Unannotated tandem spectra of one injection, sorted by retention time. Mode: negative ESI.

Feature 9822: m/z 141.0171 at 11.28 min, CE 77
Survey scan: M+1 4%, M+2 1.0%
strong (>30%): 59.0139

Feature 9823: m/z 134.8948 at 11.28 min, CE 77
strong (>30%): 134.8947
medium (5-30%): 99.9259

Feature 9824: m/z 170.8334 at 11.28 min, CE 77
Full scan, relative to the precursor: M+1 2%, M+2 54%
strong (>30%): 170.8335
medium (5-30%): 41.0426 102.9864

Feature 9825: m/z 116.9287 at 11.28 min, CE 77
strong (>30%): 99.9260 116.9287
weak (<5%): 73.0294

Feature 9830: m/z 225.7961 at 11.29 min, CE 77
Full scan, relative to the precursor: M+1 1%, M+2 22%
strong (>30%): 125.8999
medium (5-30%): 123.9022 127.8975 225.7962
weak (<5%): 134.8657

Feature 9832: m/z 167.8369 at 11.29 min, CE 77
strong (>30%): 132.8680
medium (5-30%): 167.8366
weak (<5%): 40.3457 40.7853 43.1433 53.4223 53.5971

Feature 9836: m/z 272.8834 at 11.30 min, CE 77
strong (>30%): 99.9261 116.9288
medium (5-30%): 186.0216 272.8835

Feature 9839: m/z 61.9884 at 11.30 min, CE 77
strong (>30%): 61.9885
medium (5-30%): 45.9935

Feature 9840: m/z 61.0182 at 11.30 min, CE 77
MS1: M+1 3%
strong (>30%): 61.0182

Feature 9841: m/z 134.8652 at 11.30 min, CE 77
strong (>30%): 134.8656
medium (5-30%): 99.9260

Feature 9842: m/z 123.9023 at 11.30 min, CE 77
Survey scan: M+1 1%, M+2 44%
strong (>30%): 123.9023
weak (<5%): 82.0410 88.5165 94.3176

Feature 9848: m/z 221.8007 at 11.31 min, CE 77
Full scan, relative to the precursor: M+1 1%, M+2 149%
strong (>30%): 123.9022
medium (5-30%): 221.8007
weak (<5%): 132.8683

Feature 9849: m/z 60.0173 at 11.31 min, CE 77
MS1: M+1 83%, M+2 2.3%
strong (>30%): 60.0173

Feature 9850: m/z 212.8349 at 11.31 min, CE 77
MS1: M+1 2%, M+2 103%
strong (>30%): 114.9364 123.9022
medium (5-30%): 212.8351
weak (<5%): 51.4350 54.6242 62.4627 118.5612

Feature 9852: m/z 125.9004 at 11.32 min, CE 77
strong (>30%): 125.9000
weak (<5%): 48.0428 82.8845 84.8924

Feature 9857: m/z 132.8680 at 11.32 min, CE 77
strong (>30%): 132.8681
weak (<5%): 132.8336 132.8999 132.9111

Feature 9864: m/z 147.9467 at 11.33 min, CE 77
strong (>30%): 103.9569
medium (5-30%): 44.0432 57.5496 59.0138 70.2453 92.6645 96.5066 101.2053

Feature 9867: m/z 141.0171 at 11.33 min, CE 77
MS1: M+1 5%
strong (>30%): 59.0139

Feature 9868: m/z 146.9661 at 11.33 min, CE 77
strong (>30%): 61.9884
weak (<5%): 45.9936

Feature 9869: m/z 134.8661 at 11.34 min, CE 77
strong (>30%): 134.8656
medium (5-30%): 99.9259

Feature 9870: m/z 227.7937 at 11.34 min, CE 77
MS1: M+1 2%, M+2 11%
strong (>30%): 125.8999 127.8975
medium (5-30%): 227.7942
weak (<5%): 53.0499

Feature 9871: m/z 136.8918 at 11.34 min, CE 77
strong (>30%): 136.8918
medium (5-30%): 99.9257
weak (<5%): 50.8954 59.0140 94.9807

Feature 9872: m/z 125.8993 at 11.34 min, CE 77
strong (>30%): 125.9000
weak (<5%): 46.8653 49.2571 49.3473 52.7999 81.0877 82.4887 116.9039

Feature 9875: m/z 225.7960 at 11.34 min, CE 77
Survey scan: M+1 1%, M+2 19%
strong (>30%): 125.9000
medium (5-30%): 123.9022 127.8976 225.7965
weak (<5%): 61.9885 134.8650

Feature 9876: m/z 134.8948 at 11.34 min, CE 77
strong (>30%): 134.8947
medium (5-30%): 99.9259

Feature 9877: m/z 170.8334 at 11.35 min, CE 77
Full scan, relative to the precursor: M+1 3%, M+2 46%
strong (>30%): 170.8335
medium (5-30%): 50.9022 146.8155

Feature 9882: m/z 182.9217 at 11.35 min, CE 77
strong (>30%): 83.0252
medium (5-30%): 108.9874 114.9205 182.9221

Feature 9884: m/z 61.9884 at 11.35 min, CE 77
strong (>30%): 61.9885
medium (5-30%): 45.9935

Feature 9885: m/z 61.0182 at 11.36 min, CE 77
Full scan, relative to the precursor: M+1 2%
strong (>30%): 61.0182

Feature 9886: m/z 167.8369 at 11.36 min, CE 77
strong (>30%): 132.8681
medium (5-30%): 167.8375
weak (<5%): 45.7092 48.6329 69.7637

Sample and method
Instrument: Thermo Orbitrap Exploris 240
Run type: blank
Sample: material: Bacterial cells
Study: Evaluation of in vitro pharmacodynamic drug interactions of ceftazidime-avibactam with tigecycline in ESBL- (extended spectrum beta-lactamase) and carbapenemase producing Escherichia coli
